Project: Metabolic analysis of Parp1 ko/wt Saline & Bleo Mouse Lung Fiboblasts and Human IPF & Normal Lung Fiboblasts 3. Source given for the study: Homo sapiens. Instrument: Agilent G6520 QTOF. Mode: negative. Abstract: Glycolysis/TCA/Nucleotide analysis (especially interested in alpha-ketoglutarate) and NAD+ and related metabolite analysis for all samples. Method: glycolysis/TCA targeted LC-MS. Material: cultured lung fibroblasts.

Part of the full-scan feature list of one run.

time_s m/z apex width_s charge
8 279.232 5.1e2 9 -
9 174.989 8.0e2 6 -
9 999.016 6.6e2 15 -
9 234.001 5.8e2 6 -
11 868.003 4.8e2 7 -
12 288.908 7.4e2 6 -
12 262.067 5.7e2 8 -
13 969.008 6.3e2 15 -
14 152.932 5.1e2 8 -
15 174.992 6.2e2 6 -
18 176.991 1.0e3 9 -
18 263.049 7.6e2 8 -
18 269.247 7.3e2 14 -
19 298.996 7.6e2 8 -
19 305.243 5.5e2 12 -
19 152.937 5.4e2 10 -
20 234.919 4.9e2 8 -
22 130.088 6.9e2 86 -
22 269.243 6.4e2 7 -
23 984.992 7.4e2 13 -
24 208.070 1.1e3 29 -
24 336.900 5.8e2 7 -
25 330.916 1.1e3 22 -
25 136.890 6.8e2 8 -
25 138.021 4.7e2 9 -
26 299.002 6.1e2 20 -
27 985.001 4.6e2 5 -
28 999.020 6.1e2 7 -
29 248.041 1.1e3 33 -
29 1010.012 4.6e2 35 -
30 271.083 6.8e2 30 -
30 209.069 6.4e2 22 -
31 387.018 5.8e2 12 -
31 152.931 5.8e2 21 -
31 173.957 5.0e2 22 -
32 253.215 8.5e2 27 -
32 449.102 6.4e2 17 -
32 257.923 4.9e2 34 -
33 269.247 7.4e2 6 -
33 311.169 4.6e2 8 -
34 305.016 6.0e2 15 -
34 209.933 5.9e2 27 -
34 234.003 5.9e2 8 -
34 608.104 5.8e2 23 -
35 984.987 5.9e2 8 -
35 1006.978 5.9e2 53 -
35 288.911 4.8e2 6 -
36 312.909 1.0e3 16 -
36 1040.319 6.1e2 9 -
37 209.064 7.1e2 5 -
38 336.896 6.0e2 11 -
38 262.060 6.0e2 7 -
39 281.247 1.0e3 30 -
39 968.997 6.8e2 38 -
39 858.976 5.6e2 34 -
40 249.974 6.2e2 38 -
40 298.997 5.8e2 6 -
40 340.997 5.1e2 6 -
41 330.920 8.3e2 9 -
41 138.017 4.9e2 30 -
42 274.053 5.7e2 9 -
42 209.935 4.9e2 17 -
43 281.250 1.1e3 12 -
43 325.015 6.6e2 39 -
43 173.958 5.3e2 8 -
44 176.990 8.8e2 24 -
44 177.038 7.6e2 43 -
44 293.176 5.9e2 25 -
44 152.935 5.3e2 13 -
45 357.932 8.0e2 16 -
45 959.222 4.8e2 8 -
47 150.933 7.0e2 27 -
48 387.012 5.3e2 14 -
49 469.942 7.0e2 82 -
49 249.976 6.4e2 10 -
50 263.051 9.9e2 27 -
51 142.019 4.8e2 12 -
51 311.168 4.7e2 30 -
53 274.050 7.5e2 33 -
53 603.961 7.0e2 19 -
53 709.942 6.2e2 23 -
54 177.041 7.6e2 12 -
54 249.974 4.7e2 8 -
55 314.905 5.0e2 35 -
55 265.146 4.7e2 47 -
56 293.179 5.7e2 9 -
56 181.002 4.6e2 8 -
58 1008.006 1.0e3 24 -
59 241.216 1.2e3 23 -
59 336.894 6.5e2 8 -
59 257.925 4.7e2 12 -
60 177.038 7.9e2 16 -
60 305.249 5.4e2 18 -
61 250.035 6.0e2 7 -
61 962.995 5.1e2 24 -
62 253.214 7.8e2 13 -
62 271.156 5.4e2 18 -
62 423.095 5.3e2 14 -
62 1036.062 5.3e2 44 -
63 780.031 7.9e2 18 -
63 1034.991 6.7e2 49 -
63 271.085 5.2e2 13 -
64 262.063 6.2e2 23 -
65 269.245 7.1e2 49 -
66 209.064 4.6e2 10 -
68 223.023 6.3e2 19 -
68 332.913 5.3e2 33 -
68 345.086 4.7e2 22 -
69 199.168 6.2e2 42 -
69 136.935 5.9e2 46 -
69 325.018 5.4e2 9 -
70 129.089 9.2e2 10 -
70 299.002 8.2e2 52 -
71 176.991 9.5e2 12 -
71 209.069 7.0e2 48 -
71 293.178 6.9e2 20 -
71 150.936 6.3e2 25 -
71 250.039 5.5e2 7 -
72 1007.995 8.9e2 8 -
72 181.004 6.2e2 22 -
73 129.091 1.1e3 45 -
73 312.909 9.7e2 17 -
73 305.018 9.5e2 44 -
74 116.968 1.1e3 11 -
74 388.819 4.7e2 21 -
75 235.181 9.6e2 48 -
75 150.933 6.8e2 33 -
75 138.020 6.3e2 14 -
75 271.084 6.1e2 15 -
75 288.905 4.6e2 7 -
77 274.053 6.9e2 22 -
77 387.017 4.6e2 17 -
78 311.167 5.1e2 10 -
79 312.906 1.0e3 45 -
79 449.095 5.8e2 8 -
79 314.907 5.1e2 5 -
80 884.003 8.1e2 66 -
80 1006.973 6.1e2 26 -
81 357.932 6.7e2 10 -
81 174.952 6.4e2 27 -
81 265.147 5.1e2 11 -
82 263.053 1.1e3 57 -
82 1032.003 5.4e2 14 -
82 608.102 5.1e2 12 -
83 177.041 6.8e2 25 -
83 1005.012 5.4e2 44 -
83 1022.044 4.6e2 39 -
85 603.955 8.6e2 44 -
85 174.990 8.6e2 16 -
85 357.928 7.2e2 18 -
85 481.963 6.2e2 71 -
85 325.013 5.5e2 12 -
85 190.013 5.3e2 24 -
86 199.168 7.3e2 30 -
86 1036.062 5.8e2 29 -
87 330.919 9.7e2 57 -
87 345.084 5.1e2 13 -
88 968.995 7.5e2 43 -
88 152.931 4.7e2 7 -
89 347.007 7.1e2 13 -
89 116.074 4.9e2 23 -
90 158.083 6.0e2 6 -
91 209.934 5.6e2 16 -
91 288.909 5.4e2 6 -
91 138.017 4.9e2 14 -
92 194.905 1.0e3 27 -
92 593.976 5.8e2 51 -
92 336.896 5.2e2 27 -
93 211.066 4.8e2 15 -
93 756.985 4.6e2 11 -
94 176.987 9.6e2 32 -
94 449.095 6.8e2 14 -
94 136.934 6.2e2 31 -
94 828.983 5.6e2 34 -
94 325.008 5.2e2 10 -
94 387.020 5.1e2 12 -
94 293.179 5.1e2 21 -
94 151.051 4.9e2 15 -
94 197.060 4.8e2 13 -
95 312.910 8.2e2 15 -
96 211.064 5.6e2 11 -
96 882.996 5.5e2 22 -
97 330.916 1.0e3 13 -
99 223.020 7.9e2 36 -
99 253.217 7.2e2 26 -
100 404.308 6.5e2 15 -
100 481.969 5.5e2 5 -
101 336.325 7.8e2 10 -
101 999.014 7.7e2 18 -
101 603.960 7.4e2 20 -
101 92.927 4.9e2 9 -
102 357.931 6.6e2 14 -
102 351.226 5.9e2 8 -
103 281.247 1.0e3 28 -
103 299.001 9.1e2 10 -
103 113.021 6.4e2 12 -
103 158.126 6.2e2 8 -
103 271.083 6.1e2 11 -
103 897.014 5.8e2 6 -
103 152.933 4.8e2 16 -
